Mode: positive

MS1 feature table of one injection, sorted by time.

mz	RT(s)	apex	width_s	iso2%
107.964	1018	1.5e1	8	-
674.630	1018	7.3e1	3	-
524.502	1018	6.1e1	5	-
563.515	1018	5.0e1	8	-
547.485	1018	3.9e1	6	-
540.539	1019	5.4e1	2	-
534.484	1019	4.6e1	4	-
586.514	1019	4.1e1	3	-
558.483	1019	3.1e1	4	-
724.663	1019	2.0e1	3	-
278.204	1019	4.6e1	4	-
642.583	1019	3.6e1	3	-
672.611	1020	5.1e1	3	-
284.177	1020	7.7e1	4	-
211.163	1020	3.9e1	5	-
571.467	1020	2.4e1	3	-
392.305	1021	5.6e1	2	-
193.158	1021	5.4e1	5	-
198.179	1021	4.2e1	4	-
686.436	1021	3.9e1	4	-
249.162	1021	3.9e1	4	-
221.171	1021	3.0e1	4	-
343.517	1021	1.5e1	3	-
376.309	1021	6.1e1	3	-
254.242	1021	5.4e1	5	-
212.194	1021	4.8e1	2	-
282.274	1021	4.5e1	4	-
193.153	1022	5.0e1	5	-
539.534	1022	3.0e1	6	-
601.515	1023	4.0e1	4	-
652.650	1023	7.8e1	8	-
704.683	1024	6.8e1	10	-
600.546	1024	5.2e1	5	-
738.685	1024	2.6e1	3	-
577.528	1024	6.8e1	6	-
565.538	1024	6.1e1	6	-
611.602	1024	4.1e1	7	-
730.709	1024	3.9e1	4	-
613.525	1024	3.7e1	4	-
605.878	1024	2.5e1	5	-
129.983	1024	2.5e1	3	-
490.428	1024	1.6e1	4	-
579.550	1025	8.0e1	9	-
692.685	1025	6.3e1	4	-
510.488	1025	5.3e1	10	-
661.618	1025	5.2e1	11	-
556.553	1025	4.4e1	4	-
668.581	1025	3.7e1	4	-
742.697	1025	3.2e1	4	-
522.487	1025	7.5e1	7	-
534.492	1025	7.2e1	13	-
637.619	1025	6.7e1	2	-
560.507	1025	6.5e1	6	-
617.562	1025	5.7e1	4	-
691.661	1025	5.0e1	11	-
689.655	1025	4.6e1	5	-
726.662	1025	3.8e1	8	-
399.303	1025	3.4e1	6	-
143.063	1025	1.7e1	5	-
619.577	1026	8.0e1	4	-
706.680	1026	5.9e1	5	-
508.470	1026	5.6e1	34	-
572.507	1026	5.2e1	8	-
687.639	1026	5.0e1	5	-
511.483	1026	3.4e1	5	-
391.280	1026	2.0e1	8	-
741.665	1026	1.8e1	6	-
690.670	1026	8.0e1	6	-
526.518	1026	7.6e1	10	-
649.610	1026	7.1e1	3	-
770.810	1026	4.8e1	15	-
740.689	1026	3.1e1	4	-
468.436	1026	2.4e1	4	-
709.621	1026	2.3e1	4	-
326.873	1026	2.2e1	5	-
452.412	1026	1.8e1	4	-
588.527	1027	8.0e1	7	-
603.536	1027	7.4e1	3	-
551.525	1027	6.4e1	6	-
670.604	1027	6.4e1	8	-
615.548	1027	6.0e1	7	-
393.293	1027	4.4e1	3	-
545.466	1027	3.8e1	10	-
727.644	1027	2.8e1	5	-
530.830	1027	2.6e1	4	-
265.958	1027	8.3e1	11	-
642.571	1027	7.5e1	16	-
647.604	1027	7.1e1	15	-
617.552	1027	7.0e1	4	-
680.665	1027	6.8e1	5	-
575.510	1027	5.7e1	7	-
558.487	1027	5.1e1	5	-
667.665	1027	4.0e1	5	-
701.667	1027	3.6e1	3	-
507.449	1027	2.4e1	4	-
921.697	1027	2.3e1	8	-
454.420	1027	1.4e1	4	-
524.498	1028	8.1e1	9	-
688.655	1028	6.8e1	5	-
537.504	1028	4.9e1	12	-
